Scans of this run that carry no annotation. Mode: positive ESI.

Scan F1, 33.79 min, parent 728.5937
50-100%: m/z 728.5871
15-50%: m/z 285.2781 711.5544
4-15%: m/z 133.0867 287.2506 288.2491 291.2092 305.2881 312.2928 317.2251 336.2729 345.2979 391.3431 461.3920 479.3740 480.4221 519.4228 712.5661 726.5590
0-4%: m/z 265.1831 373.1675 695.5016

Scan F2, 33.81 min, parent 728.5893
50-100%: m/z 728.5856
15-50%: m/z 285.2783 287.2560 329.2974 519.4035 711.5372 726.5887
4-15%: m/z 93.0650 288.2461 291.2140 305.2498 312.2676 330.3035 345.2850 360.7525 365.2870 401.3569 406.4935 479.4256 520.4139 537.4021 725.5873

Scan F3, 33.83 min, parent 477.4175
50-100%: m/z 124.0722 130.1588 281.0383 294.2271 297.0196 309.2956 311.2742 336.2227 348.2039 374.1994 433.4312 434.2454 434.3533 436.2740 438.3407 439.3325 444.4282 475.3846
15-50%: m/z 280.2030 300.0141 306.2256 338.3247

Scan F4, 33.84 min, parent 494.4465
50-100%: m/z 285.2740 343.3083 492.4675 494.4487
15-50%: m/z 111.1126 119.0899 256.2782 268.1835 273.1190 283.1766 285.1725 286.2871 318.7858 322.2782 400.1644 401.3785 408.3362 443.4653 449.3372 469.4328 477.4109
4-15%: m/z 299.3174

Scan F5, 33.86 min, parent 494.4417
50-100%: m/z 283.1796 285.2770 343.3181 492.4469
15-50%: m/z 99.0386 102.1233 146.1348 241.2420 258.2324 274.7643 299.2935 343.0371 344.3199 375.3772 401.2122 401.3523 409.0077 436.5231 446.3467 477.4061 492.1247 492.3116

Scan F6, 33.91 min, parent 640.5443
50-100%: m/z 315.2805 623.5040 640.5488
15-50%: m/z 271.7153 279.1808 285.2802 311.2899 316.2925 317.2763 319.2883 329.3091 331.3086 333.3154 335.2458 350.3505 367.2923 373.3448 432.4078 433.3628 437.2638 535.4059 638.4945

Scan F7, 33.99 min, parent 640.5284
50-100%: m/z 285.2772 315.2941 623.5178
15-50%: m/z 115.0776 131.1100 286.2565 339.3458 343.3062 373.2043 447.3485 459.2924 499.3204 638.4959
4-15%: m/z 185.1433 340.3347 341.2686 342.2728 351.1895 356.3315 466.3366 607.3953 631.2648

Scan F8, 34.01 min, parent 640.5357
50-100%: m/z 315.2889
15-50%: m/z 103.0845 286.2655 316.2762 329.3036 339.3362 373.3213 431.3776 623.5034
4-15%: m/z 105.0868 285.2784 286.3423 292.1611 303.1174 309.2193 330.2972 349.2722 493.3801 569.4612 598.4589 638.4375 638.4943

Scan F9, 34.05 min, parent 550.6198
50-100%: m/z 550.6256
4-15%: m/z 298.3432 299.3554
0-4%: m/z 96.0435 109.0989 266.1899 270.3127 296.3214 300.3501 311.2807 312.2773 341.3282 351.2050 366.2453 502.3018 543.6789 547.6169 547.7678 548.0108 548.2327 548.4769

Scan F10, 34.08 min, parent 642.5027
50-100%: m/z 315.2822 623.4857 640.5278
15-50%: m/z 285.2718 286.2821 335.2440 391.3334 392.3430 431.3770 459.2782 499.3119 624.4814
4-15%: m/z 103.0403 107.1121 280.2004 314.2173 316.3011 327.1883 373.3391 416.2217 546.0958 639.5563

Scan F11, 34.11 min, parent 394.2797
50-100%: m/z 394.2817
15-50%: m/z 126.0359
4-15%: m/z 95.0827 97.9893 116.0441 119.0829 128.0235 286.2669 295.2218 311.2094 322.2468 354.3298 355.2684 392.3281
0-4%: m/z 55.0450 145.0942 276.2672 281.1055 338.3247 359.1375 378.3228 392.0823

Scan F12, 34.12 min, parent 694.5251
50-100%: m/z 291.2172 308.2411 309.2290 309.2590 349.2705 389.2458 408.2833 483.3502 523.3871 692.5063
15-50%: m/z 117.0993 163.1398 300.2076 307.2442 313.3123 354.1044 424.3305 460.2860 505.3349 527.3983 678.4746 688.5175

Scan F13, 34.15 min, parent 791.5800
50-100%: m/z 292.2271 308.2598 337.1093 375.1767 377.2036 437.2456 512.3174 518.4219 561.4800 591.3882 612.4849 661.4028 662.5042 685.5187 750.4530 779.5859 784.0392
15-50%: m/z 309.1616 474.2650 521.5249 664.4448 759.4918

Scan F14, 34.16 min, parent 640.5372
50-100%: m/z 285.2703 315.2857 623.5217 640.5327
15-50%: m/z 311.1825 329.3057 333.2987 373.3279 391.3230 449.3885 485.3231 489.3694 624.5039 625.4896 638.4980 638.5885
4-15%: m/z 137.1227 265.1906 330.2985 379.8444 431.3896 622.5079

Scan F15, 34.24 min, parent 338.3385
50-100%: m/z 321.3129 338.3372
15-50%: m/z 303.2970 322.3265
4-15%: m/z 95.0966 100.0669 109.1166 123.1134 247.2662 268.2497 280.2959 304.3030
0-4%: m/z 97.0516 224.9064 275.1746 275.2673 303.0881 304.9215 310.1968 320.6735 322.7095 336.3803

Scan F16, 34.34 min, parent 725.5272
50-100%: m/z 311.2868 385.3759 723.4807
15-50%: m/z 111.1081 126.0639 133.0990 262.2401 274.1900 289.1569 302.7121 303.1812 310.2214 331.2379 336.2497 345.1407 349.1669 371.2076 395.2939 409.2423 709.5695 722.4600 722.7936

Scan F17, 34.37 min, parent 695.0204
50-100%: m/z 291.2236 309.2736 336.7557 349.2573 407.2948 409.3034 465.3346 482.3604 505.3186 523.3962 658.4954 693.4765
15-50%: m/z 117.0909 140.8213 313.2067 331.3094 407.1835 408.2806 437.3126 563.3704 615.4228 674.4935

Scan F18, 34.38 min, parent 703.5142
50-100%: m/z 385.3552 559.3864 573.4095 685.5214
15-50%: m/z 283.1925 297.3086 309.1875 341.3346 353.2249 447.2651 447.4056 491.3557 503.2822 504.3204 540.4667 560.3408 574.4055 575.3907 686.5462 696.4210 700.7557 701.5340

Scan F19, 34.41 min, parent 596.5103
50-100%: m/z 329.2994
15-50%: m/z 285.2767 330.3092 579.4811 594.5757 596.5092
4-15%: m/z 117.0932 137.1218 271.2789 309.3211 310.1555 310.3269 315.1570 331.2462 348.3152 372.2415 387.3439 445.3911 555.4773 580.4894 583.4033 593.4518

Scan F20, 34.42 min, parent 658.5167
50-100%: m/z 515.3530 641.5010 658.5136
15-50%: m/z 403.2332 529.3713 530.3849 642.4875
4-15%: m/z 121.0529 287.2098 309.1871 335.2593 353.2286 359.2036 372.2928 404.2496 459.2849 460.2956 516.3607 517.3570 529.5416 642.6777 655.5128

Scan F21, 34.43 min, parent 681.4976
50-100%: m/z 341.3411 679.4713
15-50%: m/z 133.0869 299.2939 309.1943 311.2919 312.3082 313.7533 325.2351 327.1942 329.2780 343.3037 353.2369 367.2915 385.3657 393.1936 396.2285 429.1008 662.4123 666.5505 667.5179 678.5092

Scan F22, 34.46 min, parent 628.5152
50-100%: m/z 359.1971 485.3458 628.5065
15-50%: m/z 416.2513 486.3389 611.4983 612.5107 626.5629
4-15%: m/z 276.2516 292.2117 301.3018 313.1668 336.2624 360.2077 373.0301 415.2635 446.7419 480.4658 487.3380 488.3463 509.2592 613.4767

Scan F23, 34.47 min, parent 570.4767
50-100%: m/z 315.1795 427.2988
15-50%: m/z 371.2292 441.3201 442.3415 553.4409 570.4791
4-15%: m/z 119.0256 123.1128 265.1897 283.2294 291.2315 313.1930 324.1962 327.2848 339.2835 375.3436 397.2924 423.2120 428.3098 470.3036 568.5164

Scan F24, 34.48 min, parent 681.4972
50-100%: m/z 309.1977 311.2913 341.3398 385.3690 386.3650
15-50%: m/z 113.0792 117.0859 265.1663 297.3339 323.2071 353.2109 397.2225 421.2673 439.2453 447.3973 459.2569 491.4315 535.4587 667.5333 673.0022 678.4993 679.4463

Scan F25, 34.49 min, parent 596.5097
50-100%: m/z 329.2990
15-50%: m/z 271.2596 285.2719 299.2877 330.3089 387.3353 579.4743
4-15%: m/z 286.2787 291.2277 300.2932 311.3139 327.3409 331.2786 335.0076 344.3077 348.2880 411.3870 465.3232 505.3887 593.5523 594.4400 594.5992

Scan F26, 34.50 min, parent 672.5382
50-100%: m/z 529.3707 672.5416
15-50%: m/z 530.3610 655.5225 656.5099
4-15%: m/z 268.2792 273.2180 275.2276 284.2670 291.2538 309.1954 335.2485 338.3245 345.1749 403.2458 419.3842 459.2682 505.4361 528.3629 655.7371 657.5136 670.5466

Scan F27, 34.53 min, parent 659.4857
50-100%: m/z 515.3595 529.3619 641.4888 659.4935
15-50%: m/z 133.0826 341.3355 342.3523 385.3754 386.3593 397.2403 403.2356 459.2839 516.3530 642.4859 643.4826 657.5259
4-15%: m/z 287.1679 309.1824 404.3365 405.2327 460.2707 530.3587

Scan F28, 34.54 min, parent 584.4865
50-100%: m/z 441.3158
15-50%: m/z 315.1758 371.2342 442.3178 568.4572 582.5685 584.4802
4-15%: m/z 103.0368 117.0899 121.0535 133.0742 263.1892 275.2261 283.2390 291.2262 316.1810 332.2274 335.2586 372.3055 439.3011 441.4651 537.6407

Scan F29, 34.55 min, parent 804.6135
50-100%: m/z 804.6091
15-50%: m/z 296.9611 418.3995 662.4456
4-15%: m/z 72.9617 262.2419 283.1622 284.2790 311.3329 313.2728 335.2570 354.2318 392.3160 407.2842 465.3310 468.3400 485.4098 661.4396 676.5770 787.6307 788.6033 789.5702

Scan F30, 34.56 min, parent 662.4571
50-100%: m/z 341.3445 385.3619 404.2404 660.4971
15-50%: m/z 294.6882 296.2021 297.2625 298.1554 309.1781 310.1804 314.2289 362.2042 372.2544 386.3646 399.2422 403.2189 437.2316 441.2550 447.3935 531.3923 650.9448 659.5370

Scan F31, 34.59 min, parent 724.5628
50-100%: m/z 724.5560
15-50%: m/z 311.2941
4-15%: m/z 297.2744 312.2967 721.5160 722.5181
0-4%: m/z 95.0781 287.1667 292.2320 303.6782 313.3189 327.1888 331.2421 341.3301 355.7764 375.2547 375.3707 403.2388 423.4500 529.3477 705.4990 709.5308

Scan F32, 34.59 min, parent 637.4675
50-100%: m/z 634.4991 635.4203
15-50%: m/z 102.1232 133.0881 257.2545 274.1791 281.2447 297.3014 311.2725 315.2982 327.2067 341.3347 343.3321 385.3699 397.2500 441.3136 491.4309 537.4448 609.3630 623.4949 634.9173 635.6342

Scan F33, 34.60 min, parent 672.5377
50-100%: m/z 529.3783 655.5176 672.5380
15-50%: m/z 403.2279 530.3729 531.3661 656.5191
4-15%: m/z 121.0646 291.2491 309.1929 341.3265 367.2658 372.2189 417.3592 441.3329 459.2800 515.3437 527.3413 529.5565 657.5513 658.5137 670.5355

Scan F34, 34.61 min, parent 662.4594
50-100%: m/z 245.8381 271.1592 283.1708 283.2646 285.2369 293.2520 297.3031 308.7329 314.7643 317.2032 342.3707 345.3542 385.3493 386.3835 416.2752 516.3491 517.3510 642.5851 643.5001 660.4776
15-50%: m/z 593.3522 645.4808

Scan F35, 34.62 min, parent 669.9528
50-100%: m/z 529.3715 655.5140
15-50%: m/z 656.5065
4-15%: m/z 117.0870 121.0611 325.3000 397.2382 403.2381 404.2329 417.3778 530.3796 531.3675 550.4610 653.4719
0-4%: m/z 268.1246 291.2455 326.3163 459.3666 580.4603 611.4885 652.4798 668.3937

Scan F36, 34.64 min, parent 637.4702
50-100%: m/z 341.3361 385.3676
15-50%: m/z 133.0840 265.1471 297.2953 299.2795 309.1899 333.1818 343.2988 353.2138 355.2919 386.3677 397.2357 403.2856 429.3721 465.2766 483.3590 505.3009 623.5212 633.4622 634.4736 635.4321

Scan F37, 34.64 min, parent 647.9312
50-100%: m/z 645.4971
15-50%: m/z 307.2606 309.2691 342.3332 367.0831 384.3040 413.3889 630.4438
4-15%: m/z 99.0593 281.1561 302.2773 314.0987 328.3278 341.3375 385.3622 395.3322 400.2694 403.2811 436.4380 437.3250 438.3228 565.2555

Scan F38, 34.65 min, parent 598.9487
50-100%: m/z 299.2994 329.3037 579.4714
15-50%: m/z 115.0679 292.2228 314.2665 318.2685 331.2522 387.3504 388.3625 407.3224 413.3805 415.2586 464.3578 470.3242 483.3726 522.4209 540.3894 555.4603 581.4752 585.3762 596.5149

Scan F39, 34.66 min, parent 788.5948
50-100%: m/z 788.5970
15-50%: m/z 349.2607
4-15%: m/z 199.1703 297.2633 299.7090 327.1829 339.2787 383.2971 397.3942 403.3321 407.3128 463.3969 465.3444 472.3541 473.8709 499.3085 505.3468 524.3634 664.5631 687.4720 771.6147 773.6148

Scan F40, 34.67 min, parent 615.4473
50-100%: m/z 359.1971 385.3619 415.2610 471.3335 485.3328
15-50%: m/z 277.2030 287.7034 291.2272 297.3083 309.2014 311.2061 311.7549 327.2099 353.1995 355.2596 362.2132 386.3772 441.2696 472.3280 592.3798 598.4670 612.4616

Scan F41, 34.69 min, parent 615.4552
50-100%: m/z 341.3464 359.1929 415.2440 471.3284 485.3542
15-50%: m/z 154.8817 265.1632 309.1828 327.1909 353.1962 377.7883 385.3728 397.2420 399.8115 417.2334 421.2262 441.2855 472.3097 597.4557 598.4429 612.5541 613.4917

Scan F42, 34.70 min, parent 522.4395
50-100%: m/z 103.0430
15-50%: m/z 109.1013 123.1232 147.0963 242.0762 270.3067 280.2175 283.1831 283.2991 298.3286 310.2481 338.3301 341.3264 342.0847 342.3461 356.3215 385.3548 397.2881 455.1876 487.4178 505.4261 520.4852

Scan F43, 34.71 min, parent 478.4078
50-100%: m/z 103.0126 280.2098 322.2454 341.3180 476.4029
15-50%: m/z 103.0790 104.0371 268.1964 283.1788 297.1492 297.3129 317.1505 324.1943 368.1348 390.2140 415.4313 425.2936 431.3194 437.2493 458.0608 459.3130 461.3720

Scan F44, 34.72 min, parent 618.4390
50-100%: m/z 133.0842 342.3823 386.3902 473.3066 481.8087 600.4811 615.4333 616.4327 616.6005
15-50%: m/z 261.1184 313.0788 328.2162 353.2193 377.2113 397.2656 441.3163 535.4031 546.3113 575.3834 592.3809 594.3116 618.4310

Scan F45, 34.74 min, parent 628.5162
50-100%: m/z 485.3434
15-50%: m/z 359.2022 486.3503 611.4776 628.5142
4-15%: m/z 121.0655 291.2358 359.3243 360.1975 471.3278 487.3526 586.4198 612.4962 613.5118
0-4%: m/z 321.2347 335.2570 373.1983 417.3712 423.3006 499.3459 587.4271 626.5000

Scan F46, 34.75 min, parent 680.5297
50-100%: m/z 680.5301
15-50%: m/z 311.2888 677.4976 678.4977
4-15%: m/z 95.0776 312.2852 341.3432 538.4260 663.4570
0-4%: m/z 97.0780 103.0453 109.1355 296.1884 297.2745 298.7332 321.2205 332.2529 338.0865 354.1946 572.2492 640.3447 661.4312

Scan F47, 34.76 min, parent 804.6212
50-100%: m/z 804.6152
15-50%: m/z 661.4557 788.6174
4-15%: m/z 273.1346 273.2314 278.2238 279.1664 291.2325 308.2114 314.7496 338.6995 348.2628 353.2039 360.7252 373.3132 417.3643 418.3735 535.2922 662.4548 778.5241 787.5968 789.5806

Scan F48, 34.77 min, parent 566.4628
50-100%: m/z 103.0298 297.1569 341.3412 549.4395 564.6230
15-50%: m/z 107.0907 131.0700 147.1011 298.3098 299.1882 304.2837 309.2828 326.3000 327.2183 338.1438 342.3310 371.2436 385.3357 390.3021 547.3586 553.4695 563.4184

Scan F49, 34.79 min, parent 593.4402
50-100%: m/z 299.2943 310.3025 341.3414 590.4238 591.4504
15-50%: m/z 133.0875 297.3293 313.3207 327.3335 329.3296 342.3293 343.2957 353.2144 385.3560 386.3468 397.2592 421.2313 459.2728 503.3118 529.3339 573.3721 579.4866

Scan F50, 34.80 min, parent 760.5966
50-100%: m/z 760.5871
15-50%: m/z 617.4243 743.5691
4-15%: m/z 618.4172 744.5511
0-4%: m/z 121.0573 133.0782 275.2300 283.1585 289.2683 291.2276 299.0581 403.2256 417.3764 418.3640 461.3883 491.2766 631.4282 745.6205 757.6201 758.2389 758.5967

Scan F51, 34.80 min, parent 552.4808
50-100%: m/z 550.6269
15-50%: m/z 343.3195
4-15%: m/z 277.2528 285.2837 298.3375 299.3330 341.3322 535.4787 550.8151
0-4%: m/z 100.0672 127.1507 141.1596 149.1208 258.2147 286.2685 330.1888 342.3576 344.3094 366.3100 534.4718 536.4832 549.5108

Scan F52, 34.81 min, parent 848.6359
50-100%: m/z 369.3766 706.4551
15-50%: m/z 89.0526 105.0789 108.1134 121.0659 273.2128 291.2695 397.2804 438.2672 459.2887 462.8386 463.2922 485.4759 503.4968 521.2617 547.3436 706.8042 797.5876 831.6349 832.6183 844.3394

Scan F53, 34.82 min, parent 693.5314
50-100%: m/z 255.2244 291.2178 307.2480 447.2830 482.3755 530.5213
15-50%: m/z 95.0886 101.0610 115.0707 122.0993 262.2032 309.2697 310.2582 311.3218 378.2688 408.2963 427.3008 465.3181 500.3620 541.3683 677.5818 691.5558

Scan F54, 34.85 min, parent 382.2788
50-100%: m/z 382.2750
15-50%: m/z 126.0348
4-15%: m/z 99.0210
0-4%: m/z 97.0015 98.0083 127.0378 128.0164 138.0836 221.8077 283.2198 338.1944 343.0164 352.1772 380.3699

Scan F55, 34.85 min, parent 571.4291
50-100%: m/z 341.3356 371.2198 372.2643 547.3225 554.4396 555.4141 569.4698
15-50%: m/z 97.0208 97.0949 297.1748 309.2095 315.1934 355.2003 364.2426 370.3176 386.3354 412.2953 428.3322 463.2594 483.3499 568.4428 569.2689

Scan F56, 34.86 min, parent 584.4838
50-100%: m/z 441.3171
15-50%: m/z 315.1813 442.3274
4-15%: m/z 291.2281 316.1868 371.2252 443.3155 567.4757 568.4697 582.5594
0-4%: m/z 103.0502 121.0648 271.1528 309.1929 317.1777 331.2570 335.2396 362.1962 372.2182 403.3514 455.3232 530.3881

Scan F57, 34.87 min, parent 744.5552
50-100%: m/z 744.5580
4-15%: m/z 301.2754 311.3288 329.3007 450.9876 725.5778 726.5352 729.5363 741.5688 742.5878
0-4%: m/z 96.0865 131.0683 327.1970 331.3048 335.7542 342.3258 349.2572 373.3093 407.3195 482.7374 724.5477 727.5537

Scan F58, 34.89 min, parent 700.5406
50-100%: m/z 700.5408
15-50%: m/z 315.2812 698.5776
4-15%: m/z 95.0725 285.2749 317.2366 367.8260 370.3768 424.3620 503.3024 529.3832 530.3589 540.4458 541.4227 557.3635 681.5349 685.4894 697.5630
0-4%: m/z 291.2099 309.1930 341.3420 524.4410

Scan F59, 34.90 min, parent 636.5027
50-100%: m/z 633.4630 634.4672 636.5023
4-15%: m/z 102.1190 136.0244 141.1603 291.2151 305.2771 311.2716 315.1913 331.1223 385.3871 390.2555 403.3619 411.2595 415.2274 456.1051 484.1334 507.3662 591.3365 619.4984 633.6959

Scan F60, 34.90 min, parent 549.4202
50-100%: m/z 285.2748 298.3409 343.3153
15-50%: m/z 265.1482 283.3092 296.3180 299.3560 341.3188 344.3090 404.2303 415.2617 421.2235 437.3504 441.2744 503.3042 535.4508 546.4182 546.5775 547.4497
4-15%: m/z 284.2924 328.1892 353.1938

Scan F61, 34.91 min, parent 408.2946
50-100%: m/z 408.2965
15-50%: m/z 406.3159
4-15%: m/z 91.0451 343.0944 362.2642 363.2881 368.4088 406.4475
0-4%: m/z 209.0912 323.3691 327.7852 352.3054 355.2916 356.0589 360.7032 406.0863

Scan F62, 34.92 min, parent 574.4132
50-100%: m/z 309.1747 571.4891 572.4566 574.4139
15-50%: m/z 105.0863 291.2127 301.1697 327.2274 329.2042 333.9891 336.2129 342.3390 367.1777 431.4532 457.7931 474.3784 491.3993 512.4094 546.3898 547.3344 555.4348 564.3427

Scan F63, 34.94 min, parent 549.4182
50-100%: m/z 298.3454 343.3354
15-50%: m/z 115.0738 266.1844 283.3120 285.2768 299.3369 309.2049 353.2261 385.3696 399.3773 401.3708 404.2292 531.3697 533.4617 546.4238 547.4354
4-15%: m/z 111.0982 273.0596 291.2279 407.3818 485.2782

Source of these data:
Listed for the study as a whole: Salinispora, Pseudomonas stutzeri, Pseudomonas plecoglossicida, Bacillus velezensis
Mass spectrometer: micrOTOF-Q II
Preparation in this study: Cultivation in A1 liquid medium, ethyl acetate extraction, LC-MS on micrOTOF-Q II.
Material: culture extract
Extract: ethyl acetate
Medium: A1 liquid medium
Project: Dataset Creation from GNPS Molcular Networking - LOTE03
